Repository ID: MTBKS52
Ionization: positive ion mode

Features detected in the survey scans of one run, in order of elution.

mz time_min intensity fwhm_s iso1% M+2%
612.266 7.61 2.4e1 5 - -
130.013 7.63 1.5e1 5 - -
111.989 7.64 2.5e1 5 - -
100.512 7.64 1.4e1 5 - -
130.969 7.64 5.9e1 10 - -
117.944 7.65 1.4e1 3 - -
137.135 7.69 2.7e1 3 - -
139.988 7.69 1.8e1 5 - -
133.106 7.70 1.8e1 3 - -
105.074 7.70 1.7e1 3 - -
110.024 7.71 1.9e1 7 - -
102.018 7.72 1.4e1 8 - -
156.973 7.73 1.5e1 5 - -
130.014 7.75 2.2e1 8 - -
143.962 7.75 2.0e1 4 - -
130.971 7.75 6.5e1 20 - -
186.957 7.75 4.0e1 15 20 -
111.986 7.75 2.4e1 4 - -
115.968 7.77 2.0e1 19 - -
100.514 7.79 1.6e1 4 - -
158.005 7.80 3.3e1 21 - -
111.990 7.80 2.6e1 3 - -
112.018 7.83 3.2e1 4 - -
853.131 7.84 1.7e1 3 - -
186.956 7.86 5.1e1 7 - -
182.975 7.86 2.2e1 4 - -
100.516 7.86 1.6e1 4 - -
111.988 7.87 2.9e1 6 - -
141.960 7.89 4.3e1 12 - -
112.021 7.90 4.2e1 37 - -
110.022 7.91 2.8e1 22 - -
130.011 7.91 2.3e1 5 - -
524.228 7.92 4.4e1 4 - -
100.513 7.92 1.7e1 3 - -
102.020 7.94 2.1e1 6 - -
130.014 7.95 2.1e1 5 - -
169.981 7.96 1.5e1 5 - -
113.970 7.97 5.7e1 5 - -
186.954 7.97 4.0e1 3 - -
115.968 7.98 1.6e1 2 - -
451.116 7.99 1.8e1 3 - -
128.956 8.00 5.7e1 25 - -
113.969 8.02 6.4e1 119 - -
171.990 8.02 2.1e1 4 - -
141.962 8.05 4.8e1 10 - -
467.254 8.05 1.8e1 9 - -
112.967 8.05 1.5e1 5 - -
375.072 8.07 3.2e1 4 - -
547.163 8.08 4.2e1 3 - -
231.049 8.08 2.3e1 4 - -
169.977 8.08 2.1e1 5 - -
557.120 8.08 1.4e1 4 - -
102.016 8.10 1.5e1 5 - -
115.973 8.12 1.8e1 5 - -
130.970 8.13 6.7e1 59 - -
158.003 8.13 3.6e1 18 - -
100.513 8.14 2.1e1 38 - -
149.028 8.14 1.7e1 5 - -
141.962 8.17 4.3e1 3 - -
139.993 8.17 1.6e1 10 - -
154.993 8.18 2.1e1 5 - -
241.876 8.19 1.5e1 10 - -
186.959 8.22 4.5e1 6 - -
112.965 8.23 1.5e1 16 - -
186.955 8.26 4.5e1 8 - -
128.952 8.28 4.8e1 2 - -
158.002 8.28 3.2e1 11 - -
111.990 8.28 2.0e1 4 - -
115.970 8.29 2.5e1 10 - -
130.011 8.31 1.9e1 9 - -
228.191 8.32 7.0e1 9 - -
156.971 8.33 1.5e1 4 - -
186.959 8.34 4.3e1 3 - -
111.988 8.35 2.3e1 4 - -
115.970 8.35 2.2e1 5 - -
110.020 8.36 2.5e1 6 - -
143.961 8.36 1.4e1 6 - -
184.979 8.37 1.4e1 11 - -
181.124 8.38 3.2e1 3 - -
128.955 8.39 5.5e1 18 - -
158.008 8.39 3.2e1 3 - -
182.969 8.39 2.0e1 4 - -
159.972 8.40 1.4e1 5 - -
130.012 8.41 2.2e1 5 - -
141.964 8.41 5.7e1 11 - -
449.244 8.41 1.6e1 3 - -
111.991 8.44 2.2e1 6 - -
156.971 8.44 1.4e1 3 - -
110.023 8.46 2.6e1 29 - -
154.991 8.46 2.0e1 6 - -
169.974 8.47 1.5e1 5 - -
158.005 8.48 3.1e1 9 - -
271.182 8.52 1.7e1 5 - -
265.096 8.52 6.1e1 3 - -
171.994 8.52 1.4e1 4 - -
115.969 8.53 2.0e1 24 - -
186.956 8.56 4.8e1 22 - -
141.961 8.56 4.1e1 10 - -
158.003 8.57 4.1e1 7 - -
497.284 8.57 1.8e1 5 - -
